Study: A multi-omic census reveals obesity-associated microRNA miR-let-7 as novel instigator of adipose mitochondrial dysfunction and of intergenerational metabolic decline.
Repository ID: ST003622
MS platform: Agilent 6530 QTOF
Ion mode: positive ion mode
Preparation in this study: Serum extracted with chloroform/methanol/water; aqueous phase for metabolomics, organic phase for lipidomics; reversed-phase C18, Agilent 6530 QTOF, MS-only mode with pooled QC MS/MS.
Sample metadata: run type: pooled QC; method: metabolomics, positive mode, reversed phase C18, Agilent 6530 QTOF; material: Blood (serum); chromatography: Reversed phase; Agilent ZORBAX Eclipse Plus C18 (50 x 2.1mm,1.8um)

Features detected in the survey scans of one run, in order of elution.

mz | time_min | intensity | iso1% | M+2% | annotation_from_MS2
64.017 | 0.87 | 4.5e4 | - | - |
158.964 | 0.87 | 4.4e4 | - | - |
352.897 | 0.87 | 1.2e4 | - | - |
420.884 | 0.87 | 9.4e3 | - | - |
354.895 | 0.87 | 3.8e3 | - | - |
422.883 | 0.87 | 3.6e3 | - | - |
216.923 | 0.88 | 4.2e4 | - | - |
191.077 | 0.88 | 1.5e4 | 7 | - |
218.921 | 0.88 | 1.4e4 | - | - |
410.857 | 0.88 | 5.8e3 | - | - |
342.869 | 0.88 | 4.9e3 | - | - |
284.910 | 0.88 | 4.8e3 | - | - |
412.855 | 0.88 | 4.5e3 | - | - |
148.935 | 0.88 | 3.2e3 | - | - |
80.948 | 0.88 | 2.2e4 | - | - |
206.894 | 0.88 | 1.1e4 | - | - |
82.945 | 0.88 | 6.5e3 | - | - |
274.883 | 0.88 | 3.7e3 | - | - |
400.828 | 0.88 | 3.1e3 | - | - |
208.891 | 0.89 | 7.8e3 | - | - |
266.849 | 0.89 | 3.3e3 | - | - |
219.082 | 0.89 | 5.4e3 | - | - |
211.142 | 0.89 | 4.3e3 | - | - |
348.080 | 0.90 | 4.3e3 | - | - |
280.093 | 0.91 | 2.4e4 | 9 | - |
296.066 | 0.91 | 9.9e3 | - | - |
197.101 | 0.91 | 5.8e3 | - | - |
113.021 | 0.92 | 4.7e3 | - | - |
128.068 | 0.92 | 2.3e4 | 5 | - |
191.041 | 0.92 | 6.1e3 | - | - |
96.922 | 0.92 | 6.0e3 | - | - |
225.034 | 0.92 | 5.5e3 | - | - |
138.906 | 0.92 | 3.6e3 | - | - |
98.919 | 0.92 | 3.0e3 | - | - |
104.107 | 0.93 | 2.6e5 | 6 | - |
106.087 | 0.93 | 7.1e4 | 4 | - |
175.119 | 0.93 | 2.5e4 | - | - |
203.053 | 0.93 | 3.2e5 | 7 | 2 |
147.077 | 0.93 | 5.6e4 | - | - |
219.027 | 0.93 | 3.9e4 | - | - |
169.059 | 0.93 | 2.4e4 | - | - |
130.051 | 0.93 | 1.5e4 | - | - |
318.970 | 0.93 | 9.2e3 | - | - |
261.013 | 0.93 | 8.3e3 | - | - |
185.034 | 0.93 | 6.2e3 | - | - |
320.967 | 0.93 | 5.5e3 | - | - |
148.004 | 0.93 | 5.2e3 | - | - |
196.865 | 0.93 | 5.1e3 | - | - |
256.821 | 0.93 | 5.0e3 | - | - |
198.862 | 0.93 | 4.8e3 | - | - |
494.842 | 0.93 | 4.8e3 | - | - |
169.986 | 0.93 | 4.6e3 | - | - |
221.027 | 0.93 | 4.5e3 | - | - |
254.826 | 0.93 | 3.8e3 | - | - |
258.111 | 0.93 | 3.2e3 | - | - |
383.116 | 0.94 | 8.3e4 | 14 | 3 |
120.066 | 0.94 | 1.2e4 | - | - |
198.086 | 0.94 | 7.9e3 | 10 | - |
176.106 | 0.94 | 6.9e3 | - | - |
221.186 | 0.94 | 5.2e3 | 12 | - |
378.926 | 0.94 | 4.8e3 | - | - |
254.823 | 0.94 | 3.5e3 | - | - |
127.039 | 0.94 | 3.2e3 | - | - |
140.068 | 0.94 | 6.1e4 | 6 | - |
145.050 | 0.94 | 5.8e3 | - | - |
320.131 | 0.94 | 4.3e3 | - | - |
177.133 | 0.94 | 3.3e3 | - | - |
292.198 | 0.95 | 3.0e3 | 22 | - |
162.113 | 0.95 | 1.9e5 | 8 | - | C7H16NO3+
193.155 | 0.95 | 1.3e4 | 11 | - |
223.093 | 0.95 | 9.2e3 | - | - |
245.075 | 0.95 | 4.7e3 | - | - |
257.148 | 0.96 | 1.2e4 | - | - |
279.191 | 0.96 | 7.0e3 | 16 | - |
241.102 | 0.96 | 6.1e3 | - | - |
151.144 | 0.96 | 4.7e3 | - | - |
61.041 | 0.97 | 2.0e5 | 2 | - |
121.065 | 0.97 | 6.7e4 | - | - |
184.094 | 0.97 | 1.5e4 | 9 | - |
156.044 | 0.97 | 1.1e4 | - | - |
114.066 | 0.97 | 9.6e3 | - | - |
154.059 | 0.97 | 4.0e4 | - | - |
203.148 | 0.97 | 2.6e4 | 8 | - |
170.032 | 0.97 | 1.6e4 | - | - |
136.049 | 0.97 | 1.3e4 | - | - |
281.171 | 0.97 | 7.6e3 | - | - |
427.095 | 0.97 | 6.6e3 | - | - |
83.022 | 0.97 | 4.3e3 | - | - |
122.062 | 0.97 | 4.0e3 | - | - |
449.075 | 0.97 | 3.6e3 | 23 | - |
132.077 | 0.98 | 3.0e5 | 6 | 1 | C4H10N3O2+
116.071 | 0.98 | 8.1e4 | 7 | - |
263.145 | 0.98 | 6.3e3 | - | - |
70.066 | 0.98 | 4.1e3 | - | - |
104.070 | 0.98 | 3.5e3 | - | - |
146.118 | 1.02 | 2.3e4 | - | - |
147.109 | 1.02 | 5.8e3 | - | - |
257.074 | 1.02 | 4.8e3 | - | - |
225.035 | 1.05 | 4.3e3 | - | - |
164.924 | 1.05 | 4.2e3 | - | - |
142.944 | 1.05 | 3.4e3 | - | - |
64.016 | 1.09 | 2.9e4 | 3 | - |
392.033 | 1.09 | 1.1e4 | - | - |
449.992 | 1.09 | 4.3e3 | - | - |
90.977 | 1.09 | 3.1e3 | - | - |
348.071 | 1.10 | 3.3e4 | - | - |
370.052 | 1.10 | 2.0e4 | - | - |
266.075 | 1.10 | 1.4e4 | - | - |
244.093 | 1.10 | 1.3e4 | - | - |
112.051 | 1.10 | 1.0e4 | - | - |
229.118 | 1.10 | 6.0e3 | - | - |
136.059 | 1.10 | 5.2e3 | - | - |
161.136 | 1.15 | 4.0e4 | - | - |
178.993 | 1.15 | 1.8e4 | - | - |
132.987 | 1.15 | 1.1e4 | - | - |
364.065 | 1.15 | 9.8e3 | - | - |
386.046 | 1.15 | 7.8e3 | 16 | - |
200.975 | 1.15 | 6.8e3 | - | - |
219.097 | 1.16 | 4.6e3 | - | - |
383.116 | 1.16 | 4.2e3 | - | - |
189.124 | 1.16 | 3.4e3 | - | - |
118.087 | 1.18 | 1.4e6 | 6 | - |
72.082 | 1.18 | 3.8e5 | 5 | - |
171.073 | 1.18 | 1.5e4 | - | - |
162.050 | 1.18 | 1.2e4 | 9 | - |
149.092 | 1.18 | 1.1e4 | 8 | - |
130.086 | 1.19 | 3.3e4 | 9 | - | C6H12NO2+
140.067 | 1.19 | 5.7e3 | - | - |
267.060 | 1.19 | 4.8e3 | - | - |
134.081 | 1.19 | 3.1e4 | 7 | - | C5H12NO3+
133.062 | 1.19 | 1.6e4 | - | - |
190.993 | 1.19 | 7.7e3 | - | - |
156.063 | 1.23 | 7.1e4 | 7 | - | C5H11NNaO3+
155.043 | 1.23 | 2.4e4 | - | - |
162.112 | 1.23 | 1.8e4 | - | - |
302.121 | 1.23 | 8.9e3 | 14 | - |
262.129 | 1.23 | 7.7e3 | - | - |
115.051 | 1.23 | 6.4e3 | - | - |
280.139 | 1.26 | 2.8e4 | 13 | - |
112.050 | 1.26 | 1.6e4 | - | - |
196.098 | 1.26 | 3.3e3 | - | - |
211.069 | 1.26 | 7.6e3 | 13 | - |
139.050 | 1.26 | 4.3e3 | - | - |
169.065 | 1.26 | 3.7e3 | - | - |
314.124 | 1.26 | 3.3e3 | - | - |
168.065 | 1.27 | 2.2e4 | - | - |
192.159 | 1.28 | 1.8e4 | 12 | - |
118.050 | 1.28 | 5.6e3 | - | - |
162.015 | 1.28 | 5.2e3 | - | - |
76.040 | 1.28 | 4.8e3 | - | - |
204.123 | 1.30 | 1.1e6 | 10 | 1 | Acetylcarnitine, C9H18NO4 [M]+
226.104 | 1.30 | 1.1e4 | - | - |
145.050 | 1.30 | 6.3e3 | - | - |
85.029 | 1.30 | 4.3e3 | - | - |
169.036 | 1.32 | 1.1e5 | - | - | Uric acid, C5H4N4O3 [M+H]+
308.033 | 1.32 | 1.7e4 | - | - |
150.059 | 1.34 | 7.3e5 | - | - | Methionine, C5H11NO2S [M+H]+
113.022 | 1.34 | 9.7e3 | - | - |
102.056 | 1.34 | 7.1e3 | - | - |
182.042 | 1.34 | 7.1e3 | - | - |
215.017 | 1.36 | 2.0e5 | - | - |
184.059 | 1.36 | 2.4e4 | - | - |
116.070 | 1.36 | 1.5e4 | - | - |
205.029 | 1.36 | 9.8e3 | - | - |
162.111 | 1.36 | 8.4e3 | 8 | - |
144.065 | 1.36 | 7.3e3 | - | - |
236.999 | 1.40 | 2.3e4 | - | - |
132.077 | 1.40 | 1.4e4 | - | - |
312.112 | 1.40 | 1.3e4 | - | - |
135.003 | 1.40 | 7.7e3 | - | - |
307.084 | 1.45 | 3.0e5 | 26 | - |
613.160 | 1.45 | 2.7e5 | 26 | 14 |
262.129 | 1.45 | 1.7e4 | - | - |
667.078 | 1.45 | 8.2e3 | - | - |
202.118 | 1.45 | 7.7e3 | - | - |
249.152 | 1.45 | 7.7e3 | - | - |
484.117 | 1.45 | 7.2e3 | - | - |
657.122 | 1.45 | 5.7e3 | - | - |
241.155 | 1.45 | 3.8e3 | - | - |
130.050 | 1.49 | 1.2e5 | 6 | - |
153.040 | 1.49 | 4.3e4 | - | - |
84.044 | 1.49 | 4.8e3 | - | - |
184.058 | 1.49 | 4.6e3 | - | - |
113.035 | 1.56 | 5.7e4 | - | - |
245.077 | 1.56 | 2.4e4 | - | - |
267.059 | 1.56 | 7.5e3 | - | - |
140.068 | 1.56 | 6.1e3 | - | - |
208.155 | 1.56 | 5.3e3 | - | - |
331.168 | 1.56 | 3.8e3 | - | - |
344.133 | 1.59 | 7.3e3 | - | - |
87.044 | 1.59 | 6.3e3 | - | - |
190.071 | 1.59 | 4.2e3 | - | - |
212.053 | 1.59 | 3.9e3 | - | - |
248.149 | 1.59 | 7.2e4 | 13 | 2 |
204.129 | 1.61 | 2.8e4 | 11 | - |
361.136 | 1.63 | 3.9e3 | - | - |
339.155 | 1.63 | 1.4e5 | 17 | 3 |
261.144 | 1.63 | 1.6e4 | - | - |
233.113 | 1.63 | 3.2e3 | - | - |
182.082 | 1.64 | 9.1e5 | 10 | 1 | Tyrosine, C9H11NO3 [M+H]+
165.055 | 1.64 | 1.1e5 | 8 | - |
136.075 | 1.64 | 8.4e4 | - | - | C8H10NO+
119.050 | 1.64 | 1.0e4 | - | - |
147.044 | 1.64 | 7.0e3 | - | - |
204.063 | 1.64 | 5.8e3 | - | - |
278.124 | 1.64 | 3.7e3 | - | - |
248.149 | 1.68 | 3.6e4 | - | - |
102.013 | 1.70 | 3.0e3 | - | - |
158.962 | 1.70 | 3.0e3 | 19 | - |
125.986 | 1.71 | 5.2e3 | - | - |
172.957 | 1.71 | 3.8e3 | - | - |
189.073 | 1.72 | 6.8e3 | 9 | - |
158.003 | 1.72 | 7.4e3 | - | - |
221.092 | 1.72 | 4.0e3 | - | - |
194.117 | 1.72 | 3.0e3 | 23 | - |
100.076 | 1.73 | 9.8e3 | - | - |
943.991 | 1.73 | 3.8e3 | - | - |
132.102 | 1.77 | 1.9e6 | 7 | 1 | C6H14NO2+
86.097 | 1.77 | 4.0e5 | 6 | - | C5H12N+
154.083 | 1.77 | 4.2e3 | - | - |
255.004 | 1.77 | 3.8e3 | - | - |
213.980 | 1.79 | 1.7e4 | - | - |
101.024 | 1.79 | 1.3e4 | - | - |
162.998 | 1.79 | 1.0e4 | - | - |
279.029 | 1.79 | 9.9e3 | 9 | 17 |
261.020 | 1.79 | 6.3e3 | - | - |
275.007 | 1.79 | 6.0e3 | - | - |
141.015 | 1.79 | 3.8e3 | - | - |
379.045 | 1.79 | 3.3e3 | - | - |
230.025 | 1.81 | 3.5e3 | - | - |
147.077 | 1.81 | 5.0e3 | - | - |
339.155 | 1.82 | 1.0e5 | 19 | 3 |
169.058 | 1.82 | 4.9e3 | - | - |
245.161 | 1.82 | 3.9e3 | - | - |
361.137 | 1.82 | 3.1e3 | 22 | - |
294.155 | 1.82 | 2.6e4 | 16 | 3 |
276.145 | 1.82 | 5.6e3 | - | - |
268.105 | 1.85 | 4.2e5 | 12 | 2 | Adenosine, C10H13N5O4 [M+H]+
136.062 | 1.85 | 3.3e4 | 8 | - | C5H6N5+
233.061 | 1.86 | 1.8e4 | - | - |
149.018 | 1.86 | 1.2e4 | - | - |
337.107 | 1.86 | 1.1e4 | 20 | - |
200.000 | 1.86 | 6.4e3 | - | - |
247.048 | 1.86 | 5.7e3 | - | - |
127.036 | 1.86 | 5.3e3 | - | - |
351.091 | 1.86 | 4.1e3 | - | - |
61.009 | 1.86 | 4.1e3 | - | - |
241.026 | 1.86 | 3.7e3 | - | - |
113.964 | 1.86 | 3.2e3 | - | - |
87.044 | 1.86 | 1.1e4 | - | - |
175.018 | 1.89 | 3.8e3 | - | - |
154.083 | 1.92 | 5.1e3 | - | - |
448.209 | 1.92 | 3.3e3 | 25 | - |
132.102 | 1.92 | 2.6e6 | 7 | 1 |
86.097 | 1.92 | 4.9e5 | 6 | - |
232.027 | 1.92 | 3.6e3 | - | - |
193.097 | 1.95 | 3.7e3 | - | - |
251.063 | 1.95 | 3.4e3 | - | - |
428.079 | 1.97 | 3.1e3 | - | - |
316.137 | 1.99 | 4.2e3 | 18 | - |
294.155 | 2.00 | 3.0e4 | 14 | 3 |
276.144 | 2.00 | 7.6e3 | 17 | - |
319.052 | 2.03 | 1.4e4 | 12 | 4 |
297.071 | 2.03 | 3.0e4 | 10 | - |
275.089 | 2.03 | 2.5e4 | 12 | - |
252.144 | 2.03 | 6.4e3 | 16 | - |
313.041 | 2.03 | 3.5e3 | - | - |
306.081 | 2.06 | 5.5e3 | - | - |
175.047 | 2.06 | 2.5e4 | 10 | - |
284.099 | 2.06 | 2.5e4 | 13 | 3 |
153.065 | 2.06 | 9.4e3 | 10 | - |
152.056 | 2.06 | 9.1e3 | - | - |
243.095 | 2.07 | 4.0e3 | - | - |
443.129 | 2.07 | 3.0e3 | - | - |
137.046 | 2.08 | 6.6e4 | 7 | - |
269.089 | 2.08 | 3.4e4 | 12 | - |
291.070 | 2.08 | 3.1e4 | 14 | - |
559.149 | 2.08 | 1.6e4 | 27 | - |
307.045 | 2.08 | 7.5e3 | 16 | - |
408.148 | 2.08 | 3.4e3 | - | - |
404.127 | 2.10 | 3.4e3 | 26 | - |
106.086 | 2.14 | 7.8e3 | - | - |
164.074 | 2.15 | 4.6e3 | - | - |
153.066 | 2.17 | 7.7e3 | - | - |
218.139 | 2.21 | 1.4e5 | 11 | 2 |
222.079 | 2.21 | 6.2e3 | 11 | - |
222.082 | 2.22 | 4.0e3 | 17 | - |
135.100 | 2.25 | 3.1e3 | - | - |
229.155 | 2.25 | 8.9e3 | 11 | - |
348.177 | 2.26 | 7.9e4 | 17 | 3 |
370.158 | 2.28 | 3.3e3 | 28 | - |
221.092 | 2.29 | 4.8e3 | - | - |
274.127 | 2.30 | 3.0e3 | - | - |
136.051 | 2.33 | 4.0e3 | - | - |
189.103 | 2.37 | 9.4e3 | 13 | - |
130.008 | 2.39 | 4.2e3 | - | - |
259.125 | 2.41 | 3.1e3 | - | - |
315.999 | 2.42 | 3.6e3 | - | - |
294.017 | 2.43 | 1.1e4 | 9 | - |
268.175 | 2.45 | 8.6e3 | 14 | - |
187.058 | 2.46 | 2.8e4 | 8 | 29 |
258.095 | 2.46 | 5.4e3 | - | - |
144.064 | 2.46 | 4.3e3 | - | - |
165.076 | 2.47 | 1.2e4 | 10 | - |
182.102 | 2.47 | 1.2e4 | - | - |
103.038 | 2.47 | 3.1e3 | - | - |
147.070 | 2.47 | 3.0e3 | - | - |
173.079 | 2.49 | 1.7e5 | 7 | - |
151.096 | 2.49 | 8.3e4 | 7 | 1 | C6H15O4+
168.123 | 2.49 | 2.9e4 | 7 | - |
89.059 | 2.49 | 7.2e3 | 7 | - |
262.166 | 2.52 | 7.7e3 | 28 | - |
140.068 | 2.56 | 3.1e3 | - | - |
84.081 | 2.62 | 4.4e3 | - | - |
42.035 | 2.62 | 3.6e3 | - | - |
114.066 | 2.66 | 7.8e3 | - | - |
160.076 | 2.66 | 1.9e5 | 11 | - | C10H10NO+
177.102 | 2.66 | 1.8e5 | 11 | - |
353.196 | 2.66 | 1.3e4 | 23 | - |
43.055 | 2.66 | 3.6e3 | - | - |
415.119 | 2.67 | 8.7e3 | 24 | 50 |
290.161 | 2.67 | 3.3e3 | 25 | - |
102.013 | 2.77 | 4.4e3 | - | - |
125.986 | 2.78 | 5.4e3 | - | - |
339.155 | 2.82 | 7.1e3 | 22 | - |
143.034 | 2.83 | 1.5e4 | - | - |
201.073 | 2.86 | 3.5e3 | - | - |
122.093 | 2.87 | 8.1e3 | - | - |
97.969 | 2.91 | 4.0e3 | - | - |
285.083 | 2.94 | 8.2e3 | 17 | - |
153.040 | 2.94 | 6.5e3 | 10 | - |
61.008 | 3.00 | 3.4e3 | - | - |
189.102 | 3.04 | 1.2e4 | 14 | - |
182.985 | 3.08 | 1.0e4 | - | - |
141.958 | 3.12 | 2.1e4 | - | - |
179.990 | 3.12 | 3.8e3 | - | - |
81.521 | 3.17 | 4.1e3 | - | - |
247.129 | 3.20 | 2.0e4 | 13 | - |
144.064 | 3.23 | 6.0e3 | - | - |
209.092 | 3.28 | 9.7e3 | 15 | - |
320.097 | 3.28 | 4.0e3 | 17 | - |
158.962 | 3.30 | 5.4e3 | - | - |
279.101 | 3.32 | 1.3e4 | 16 | 8 |
233.100 | 3.36 | 5.3e3 | - | - |
505.224 | 3.40 | 3.8e3 | - | - |
136.052 | 3.40 | 3.1e3 | - | - |
166.087 | 3.42 | 1.7e6 | 10 | 1 | Phenylalanine, C9H11NO2 [M+H]+
120.081 | 3.42 | 3.4e5 | - | - | C8H10N+
103.054 | 3.42 | 2.2e4 | - | - |
131.049 | 3.42 | 1.4e4 | - | - |
77.039 | 3.42 | 1.0e4 | - | - |
107.049 | 3.42 | 1.0e4 | - | - |
149.060 | 3.42 | 9.6e3 | 13 | - |
923.012 | 3.45 | 1.4e4 | 21 | - |
266.011 | 3.45 | 3.0e3 | - | - |
194.118 | 3.49 | 3.2e3 | - | - |
922.010 | 3.49 | 7.0e4 | - | - |
158.003 | 3.49 | 1.2e4 | - | - |
250.094 | 3.50 | 4.3e3 | 18 | - |
146.081 | 3.51 | 4.1e4 | 8 | - |
76.040 | 3.51 | 1.8e4 | - | - |
140.068 | 3.51 | 4.7e3 | - | - |
328.139 | 3.54 | 7.2e3 | 21 | - |
406.712 | 3.54 | 1.6e5 | 43 | - |
319.115 | 3.54 | 8.2e4 | - | - |
341.097 | 3.54 | 4.8e4 | - | - |
812.413 | 3.54 | 3.2e4 | 44 | - |
127.050 | 3.54 | 1.7e4 | - | - |
198.074 | 3.55 | 3.4e3 | - | - |
231.084 | 3.63 | 1.2e4 | 13 | - |
178.122 | 3.63 | 6.2e3 | - | - |
290.160 | 3.63 | 5.2e3 | - | - |
318.153 | 3.63 | 5.1e3 | - | - |
311.124 | 3.65 | 2.8e4 | 16 | - |
272.110 | 3.66 | 4.1e3 | - | - |
221.092 | 3.67 | 3.7e3 | - | - |
201.074 | 3.67 | 6.3e3 | - | - |
302.121 | 3.71 | 2.1e4 | 12 | - |
280.139 | 3.71 | 5.3e3 | - | - |
178.053 | 3.71 | 3.5e3 | - | - |
216.087 | 3.71 | 3.8e3 | - | - |
217.105 | 3.72 | 3.9e5 | 9 | - |
195.123 | 3.72 | 2.4e5 | 10 | - |
212.149 | 3.72 | 2.9e4 | 9 | - |
384.115 | 3.72 | 1.8e4 | - | - |
233.079 | 3.72 | 1.3e4 | 12 | - |
133.086 | 3.72 | 3.9e3 | - | - |
89.060 | 3.72 | 3.0e3 | - | - |
209.102 | 3.74 | 5.3e4 | - | - |
231.084 | 3.77 | 8.5e4 | - | - |
385.122 | 3.77 | 3.3e4 | - | - |
277.124 | 3.81 | 4.1e3 | - | - |
232.155 | 3.84 | 2.9e5 | 12 | - | C11H22NO4+
122.054 | 3.87 | 1.5e4 | - | - |
89.507 | 3.87 | 9.5e3 | - | - |
100.076 | 3.87 | 1.0e5 | 7 | 1 |
495.158 | 3.87 | 4.0e3 | 21 | - |
521.725 | 3.89 | 6.0e3 | - | - |
146.117 | 3.89 | 5.0e3 | - | - |
407.168 | 3.89 | 9.3e4 | 14 | 3 | C14H32O11P+
